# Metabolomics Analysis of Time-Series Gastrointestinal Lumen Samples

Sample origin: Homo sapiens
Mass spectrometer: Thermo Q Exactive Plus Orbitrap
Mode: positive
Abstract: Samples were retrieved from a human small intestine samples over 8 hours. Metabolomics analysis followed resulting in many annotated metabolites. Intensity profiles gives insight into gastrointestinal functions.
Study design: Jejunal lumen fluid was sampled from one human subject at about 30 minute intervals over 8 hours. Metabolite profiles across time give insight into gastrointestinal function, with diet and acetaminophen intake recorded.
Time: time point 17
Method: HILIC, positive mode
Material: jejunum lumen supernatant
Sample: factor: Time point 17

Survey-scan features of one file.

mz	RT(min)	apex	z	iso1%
68.1297	5.66	4.3e5	-	-
228.1966	5.66	3.5e5	-	-
63.9299	5.66	2.8e5	-	-
143.8408	5.66	2.4e5	-	-
602.3841	5.66	2.3e5	-	-
64.0404	5.66	2.3e5	-	-
212.0749	5.66	2.1e5	-	-
591.3188	5.66	2.1e5	-	-
603.4055	5.66	2.5e6	1	35
526.2659	5.66	1.2e6	1	27
169.2575	5.66	1.2e6	-	-
648.4640	5.66	7.7e5	1	39
66.1156	5.66	6.4e5	-	-
492.3099	5.66	4.7e5	1	30
84.1261	5.66	4.6e5	-	-
478.2939	5.66	2.7e5	-	-
274.1771	5.66	2.4e5	-	-
495.3805	5.67	1.2e6	-	-
555.3195	5.67	3.9e5	1	34
481.3110	5.67	3.3e5	-	-
137.0714	5.67	3.0e5	-	-
226.1810	5.67	2.9e5	-	-
199.0831	5.68	8.3e5	-	-
181.0725	5.68	4.5e5	-	-
466.3171	5.68	3.5e5	1	32
298.1869	5.69	8.2e5	1	11
160.2010	5.69	8.0e5	-	-
207.0593	5.69	5.2e5	-	-
266.1395	5.69	4.6e5	-	-
518.3365	5.69	3.0e5	-	-
74.0966	5.70	1.7e6	1	8
88.1123	5.70	1.0e6	-	-
545.3631	5.70	3.1e5	1	30
490.2915	5.70	2.8e5	-	-
508.3756	5.70	2.6e5	1	29
151.1445	5.70	2.4e5	-	-
522.2874	5.70	2.4e5	1	38
312.1310	5.70	2.1e5	-	-
77.0792	5.70	2.9e5	-	-
337.2243	5.70	2.3e5	-	-
